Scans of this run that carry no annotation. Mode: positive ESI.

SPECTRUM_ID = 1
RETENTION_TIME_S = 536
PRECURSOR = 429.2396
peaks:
429.2419 999, 165.0906 980, 163.1107 195
205.1229 152, 191.1060 120, 177.0901 100
219.1379 96, 401.3425 96, 411.3669 95
149.0947 93

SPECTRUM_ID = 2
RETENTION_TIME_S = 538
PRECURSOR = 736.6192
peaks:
736.6174 999, 701.5779 558, 719.5803 210
719.5199 188, 431.2836 150, 383.3693 122
683.5647 84, 179.0010 80, 449.2914 47
369.3467 37

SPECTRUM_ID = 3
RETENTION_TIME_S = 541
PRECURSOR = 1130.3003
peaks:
1130.2996 999, 371.1017 118, 445.1203 86
355.0701 64, 429.0884 43, 519.1384 17
281.0512 17, 341.0198 17, 503.1082 16
184.0723 8

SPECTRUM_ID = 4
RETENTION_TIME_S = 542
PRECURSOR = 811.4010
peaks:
811.4091 999, 709.3828 308, 184.0731 60
693.3526 9, 185.0771 8

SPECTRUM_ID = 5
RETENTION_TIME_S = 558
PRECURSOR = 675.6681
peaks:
640.6275 999, 360.3510 357, 642.2922 137
642.4790 130, 642.0907 110, 675.6642 95
642.6689 88, 658.6382 83, 641.6891 80
638.5894 51

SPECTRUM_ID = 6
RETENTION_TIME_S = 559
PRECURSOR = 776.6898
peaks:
640.6277 999, 776.6830 791, 675.6729 264
88.1122 85, 119.0271 73, 360.3535 71
759.7253 71, 759.7584 42, 680.6254 32
680.6061 26

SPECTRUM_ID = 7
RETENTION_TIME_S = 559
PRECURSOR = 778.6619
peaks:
778.6570 999, 743.6187 609, 473.3313 161
696.5994 146, 761.6368 116, 221.0481 79
725.6131 54, 491.3403 37, 237.0411 37
461.2931 31

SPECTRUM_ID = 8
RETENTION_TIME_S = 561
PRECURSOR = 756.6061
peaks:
756.6100 999, 696.5811 349, 337.2412 160
397.2966 14, 355.2568 9, 184.0708 9
636.5276 9, 416.3117 8

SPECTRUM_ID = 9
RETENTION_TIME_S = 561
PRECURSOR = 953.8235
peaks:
640.6273 999, 675.6608 536, 279.1588 344
205.0845 88, 360.3527 62, 149.0228 42
658.6259 34, 296.1842 20

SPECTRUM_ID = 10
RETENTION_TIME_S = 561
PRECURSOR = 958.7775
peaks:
680.6221 999, 958.7762 411, 301.1408 263

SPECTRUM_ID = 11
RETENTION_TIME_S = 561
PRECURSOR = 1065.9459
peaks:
391.2841 999, 640.6286 702, 675.6681 251
1065.9604 137, 1048.8711 66, 149.0222 66
279.1607 44, 360.3504 38, 408.3136 35
658.6352 34

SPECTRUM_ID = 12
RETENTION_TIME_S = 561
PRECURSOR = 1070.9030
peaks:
1070.8925 999, 680.6199 717, 413.2639 615
663.4607 21

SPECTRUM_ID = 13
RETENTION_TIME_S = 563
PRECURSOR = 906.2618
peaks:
906.2625 999, 429.0899 175, 355.0705 116
341.0186 37, 281.0511 36, 221.0840 30
503.1086 18, 889.2350 16, 295.1032 13
415.0376 10

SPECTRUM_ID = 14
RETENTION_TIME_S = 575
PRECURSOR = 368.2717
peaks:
88.1122 999, 368.2695 638, 89.1149 490
90.1174 62, 323.3138 50, 266.9792 50
199.9640 37, 102.0911 25

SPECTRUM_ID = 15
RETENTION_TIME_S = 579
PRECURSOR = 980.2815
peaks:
980.2819 999, 429.0896 144, 503.1092 127
355.0711 90, 281.0512 83, 221.0834 38
341.0177 36, 963.2559 27, 415.0396 23
295.1029 18

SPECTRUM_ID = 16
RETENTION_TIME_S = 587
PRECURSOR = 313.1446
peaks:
149.0217 999, 91.0542 741, 313.1449 469
205.0866 259, 269.0376 128, 296.1931 98
105.0257 77, 210.9209 75, 121.0310 44
59.0615 42

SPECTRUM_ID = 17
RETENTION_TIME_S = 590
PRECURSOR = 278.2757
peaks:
149.0231 999, 205.0848 159, 158.0119 152
98.9763 50, 121.0281 38, 218.0722 22

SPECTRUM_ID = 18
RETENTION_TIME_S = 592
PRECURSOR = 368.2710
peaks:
88.1123 999, 368.2710 601, 89.1160 532
199.9667 52, 90.1183 52, 323.3091 44
102.0886 33, 333.2817 27, 267.1801 20

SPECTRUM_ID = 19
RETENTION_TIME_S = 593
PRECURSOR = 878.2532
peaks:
878.2540 999, 355.0696 410, 371.0998 405
445.1200 213, 429.0877 183, 281.0519 151
341.0165 110, 297.0838 74, 873.6783 67
223.0632 66

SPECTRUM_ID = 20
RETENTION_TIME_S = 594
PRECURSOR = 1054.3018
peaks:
1054.2994 999, 355.0708 163, 429.0895 104
503.1084 94, 281.0515 71, 1037.2745 47
221.0841 46, 577.1276 31, 341.0182 26
295.1030 21

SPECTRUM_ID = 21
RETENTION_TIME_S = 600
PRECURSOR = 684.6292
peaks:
684.6299 999, 369.3525 773, 649.5886 133
428.3728 33, 649.6293 30, 387.3604 27
667.6638 23, 243.2099 23, 81.0686 23
439.3855 23

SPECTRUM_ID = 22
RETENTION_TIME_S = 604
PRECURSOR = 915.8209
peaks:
604.5369 999, 603.5336 407, 898.7644 241
602.5210 236, 88.1125 140, 601.5198 120
355.0714 65, 616.4996 59, 371.0972 57
639.4929 50

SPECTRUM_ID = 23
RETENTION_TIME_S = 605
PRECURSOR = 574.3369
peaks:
279.1587 999, 149.0217 529, 205.0849 399
296.1862 42

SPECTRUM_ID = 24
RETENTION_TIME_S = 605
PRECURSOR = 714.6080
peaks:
369.3494 999, 714.6036 615, 367.3345 115
385.3474 73, 243.2107 26, 497.4266 23
147.1149 23, 273.2600 21, 599.4952 20

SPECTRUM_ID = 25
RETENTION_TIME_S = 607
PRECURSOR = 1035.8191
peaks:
1035.8167 999, 975.7407 921, 977.7599 601
953.7592 378, 991.7300 177, 950.7151 132
877.7106 110, 621.4910 108, 876.7052 71
925.7300 68

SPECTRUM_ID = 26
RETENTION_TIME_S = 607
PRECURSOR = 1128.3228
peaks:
1128.3159 999, 429.0882 142, 355.0692 126
503.1083 60, 1111.2913 53, 281.0508 49
221.0830 37, 341.0168 23, 295.1022 22
577.1219 20

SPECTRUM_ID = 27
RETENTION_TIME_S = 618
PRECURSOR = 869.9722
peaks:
782.5745 999, 811.6263 252, 265.2768 168
855.7519 129, 577.5245 106, 575.5183 106
574.4996 106, 811.6035 105, 861.5669 43
853.7135 43

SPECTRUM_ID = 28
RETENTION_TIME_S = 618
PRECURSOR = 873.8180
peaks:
576.5059 999, 856.7490 986, 600.5072 964
575.5030 766, 599.5038 657, 574.4918 620
578.5222 585, 602.5222 436, 573.4887 388
577.5193 378

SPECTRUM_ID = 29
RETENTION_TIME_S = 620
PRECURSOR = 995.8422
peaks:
927.7449 999, 88.1115 312, 446.3723 73
445.3681 69, 929.7485 51, 877.7213 45
908.7514 45, 89.1161 36, 604.6097 36
650.5319 32

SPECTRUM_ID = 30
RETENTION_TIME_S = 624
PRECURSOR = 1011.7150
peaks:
1011.7248 999, 929.7532 888, 953.7650 230
853.7251 192

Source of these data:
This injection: run type: pooled QC
Data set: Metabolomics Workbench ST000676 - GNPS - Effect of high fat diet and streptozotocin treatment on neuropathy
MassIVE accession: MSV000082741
